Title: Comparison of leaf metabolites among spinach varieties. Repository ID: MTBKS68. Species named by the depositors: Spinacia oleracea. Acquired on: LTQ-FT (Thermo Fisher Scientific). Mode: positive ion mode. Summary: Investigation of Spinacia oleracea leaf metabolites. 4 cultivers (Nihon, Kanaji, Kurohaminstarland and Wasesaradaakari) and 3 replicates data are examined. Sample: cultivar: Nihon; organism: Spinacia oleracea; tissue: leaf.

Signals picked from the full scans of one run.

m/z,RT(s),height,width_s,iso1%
792.564,2893,2.3e4,22,-
1124.535,2893,2.2e4,40,67
865.588,2893,1.6e4,30,-
335.258,2893,1.5e4,22,-
393.303,2893,1.0e4,59,-
585.469,2895,3.3e4,47,-
292.727,2895,2.9e4,45,-
788.572,2895,9.4e3,41,-
1286.171,2896,3.9e4,53,107
609.264,2896,2.4e4,162,-
1041.782,2896,1.5e4,40,93
786.493,2896,1.5e4,26,-
834.574,2896,1.5e4,36,-
789.612,2896,1.4e4,32,-
188.019,2896,1.4e4,51,-
602.447,2896,9.8e3,22,-
699.596,2898,4.1e4,59,-
667.607,2898,3.2e4,28,32
1123.540,2898,1.5e4,26,-
1289.175,2898,1.0e4,9,-
787.622,2900,1.6e4,41,-
645.584,2900,1.2e4,21,-
373.746,2900,1.1e4,31,-
886.573,2900,5.9e3,9,-
376.023,2900,5.8e3,14,-
236.184,2902,3.0e4,12,-
787.570,2902,2.0e4,75,-
1133.742,2902,1.3e4,55,-
810.902,2903,1.0e4,12,-
380.026,2905,7.6e3,28,-
292.730,2905,6.5e3,16,-
811.915,2905,6.2e3,14,-
376.031,2907,2.5e4,57,-
1288.176,2907,2.3e4,49,-
1098.888,2907,2.2e4,53,78
380.286,2907,6.0e3,19,-
379.038,2909,4.6e4,120,-
605.249,2909,1.5e4,39,-
1073.876,2909,8.9e3,16,-
393.293,2909,5.7e3,35,-
236.184,2910,4.2e4,19,-
765.520,2910,1.5e4,21,-
1495.681,2910,1.4e4,74,-
788.594,2910,1.2e4,39,-
778.564,2910,6.8e3,15,-
788.572,2910,6.8e3,13,-
786.566,2912,4.0e4,73,-
1067.240,2912,2.6e4,23,-
885.554,2912,2.5e4,11,43
1066.237,2912,2.2e4,17,171
785.461,2912,2.0e4,36,51
1067.574,2912,1.8e4,17,-
1183.666,2912,1.4e4,18,111
393.295,2912,4.2e3,12,-
1066.906,2914,3.4e4,17,-
143.118,2914,8.6e3,12,-
766.498,2914,5.9e3,20,-
1084.689,2918,1.6e4,106,-
585.436,2918,1.5e4,8,-
1043.656,2918,1.2e4,42,-
540.599,2922,5.1e3,37,-
188.019,2924,6.4e3,12,-
1083.686,2926,2.7e4,48,-
712.535,2928,9.1e3,10,-
606.253,2928,6.3e3,48,-
1124.719,2930,5.3e3,11,-
236.180,2930,4.0e3,35,-
610.268,2932,8.3e3,97,-
1139.588,2932,4.7e3,19,-
787.637,2932,4.2e3,12,-
541.281,2934,1.9e4,80,-
551.351,2934,1.0e4,51,-
188.020,2937,8.6e3,29,-
583.415,2937,7.6e3,44,-
810.433,2937,6.3e3,25,133
1044.656,2937,4.3e3,11,-
266.232,2939,1.7e4,57,-
662.439,2939,1.2e4,11,-
811.920,2941,1.7e4,29,-
810.881,2941,1.0e4,44,-
570.827,2941,8.1e3,29,-
1215.782,2941,6.7e3,17,-
1125.631,2941,4.8e3,11,-
393.229,2943,1.5e4,8,-
1219.779,2943,6.6e3,27,-
235.165,2943,6.1e3,19,-
409.274,2945,1.5e4,15,-
380.294,2945,5.4e3,12,-
378.046,2945,3.9e3,12,-
235.184,2953,3.8e3,12,-
810.378,2957,1.2e4,110,33
394.315,2957,1.1e4,29,-
376.042,2959,2.5e4,8,-
617.420,2959,1.5e4,36,-
1201.768,2959,7.4e3,32,-
1061.682,2962,7.8e3,21,-
1123.713,2964,8.5e3,8,-
304.637,2964,5.0e3,25,-
377.032,2966,3.2e3,15,-
599.409,2970,2.0e4,40,-
1107.674,2970,8.8e3,25,-
188.018,2970,7.0e3,28,-
236.184,2972,3.4e4,15,-
1101.724,2972,1.1e4,21,-
810.433,2972,8.3e3,32,-
1121.638,2972,7.6e3,40,-
561.842,2972,5.3e3,15,-
1101.637,2972,4.6e3,40,-
235.177,2974,1.5e4,76,-
694.597,2974,6.3e3,36,-
553.930,2976,9.8e3,7,-
633.415,2976,8.9e3,21,-
378.046,2978,5.4e3,11,-
615.404,2979,2.2e4,24,56
376.042,2979,2.2e4,17,-
1253.531,2979,1.1e4,81,-
249.206,2979,7.1e3,30,-
609.264,2981,2.0e4,21,-
600.412,2981,5.0e3,13,-
394.335,2985,1.6e4,13,-
377.034,2985,4.5e3,15,-
280.248,2987,4.9e3,25,-
787.589,2989,1.1e4,38,-
1219.779,2989,9.1e3,17,-
786.464,2989,4.8e3,9,-
583.414,2991,2.1e4,15,58
266.232,2992,1.5e4,15,-
380.042,2992,3.0e3,9,-
610.268,2996,7.0e3,23,-
954.616,2996,6.4e3,21,-
188.018,2996,4.8e3,38,-
1218.775,3000,1.1e4,23,-
189.017,3000,7.1e3,28,-
540.933,3000,4.0e3,11,-
391.284,3002,1.4e4,13,-
570.325,3002,1.2e4,57,-
470.356,3002,7.1e3,15,-
789.610,3006,8.0e3,40,-
1114.730,3006,6.7e3,30,-
249.206,3006,5.8e3,17,-
1102.634,3006,4.5e3,15,-
236.184,3008,4.3e4,10,-
1065.636,3008,1.7e4,97,-
1044.657,3008,6.0e3,11,-
609.264,3010,2.8e4,34,-
376.042,3010,2.6e4,15,-
391.284,3010,1.5e4,17,-
188.019,3010,9.5e3,59,-
482.405,3010,6.8e3,8,-
762.593,3010,6.2e3,13,-
619.436,3011,4.3e4,11,48
732.562,3011,4.2e4,19,36
617.420,3011,1.8e4,13,-
618.429,3011,1.7e4,13,-
970.610,3011,1.2e4,15,-
378.046,3011,5.9e3,28,-
601.425,3013,1.4e4,11,-
378.029,3017,2.3e4,32,-
394.323,3017,1.0e4,19,-
612.288,3017,6.8e3,19,-
1254.535,3017,5.4e3,23,-
382.013,3017,3.2e3,15,-
376.033,3019,4.3e4,11,-
236.179,3019,5.4e3,36,-
930.615,3021,1.8e4,30,52
249.181,3023,1.1e4,42,-
766.538,3023,8.7e3,30,-
304.645,3023,6.7e3,23,-
236.184,3025,5.0e4,21,-
1119.726,3027,4.5e4,179,41
1140.656,3027,2.9e4,221,52
1100.712,3027,2.0e4,113,-
885.553,3027,1.4e4,63,-
1495.682,3027,1.2e4,55,-
1118.656,3027,8.2e3,11,-
189.018,3027,7.9e3,41,-
146.069,3027,4.7e3,13,-
1200.766,3028,1.3e4,30,-
1066.639,3028,1.1e4,89,-
726.360,3030,3.3e4,53,-
1105.668,3030,3.3e4,108,-
266.232,3030,1.3e4,41,-
726.479,3030,9.2e3,21,-
748.507,3030,8.5e3,11,-
359.139,3030,7.3e3,19,-
188.019,3032,1.1e4,23,-
1043.655,3032,9.5e3,34,-
658.509,3032,6.6e3,26,-
810.935,3032,6.4e3,13,-
304.636,3032,4.9e3,23,-
616.408,3034,6.5e3,9,-
605.249,3038,2.0e4,28,-
608.268,3038,1.8e4,102,-
1218.776,3038,1.2e4,38,-
1201.767,3038,1.2e4,11,-
1107.674,3038,1.1e4,30,-
1060.681,3038,1.0e4,77,-
570.827,3038,1.0e4,79,-
1288.171,3038,9.5e3,9,-
1214.784,3038,8.5e3,19,86
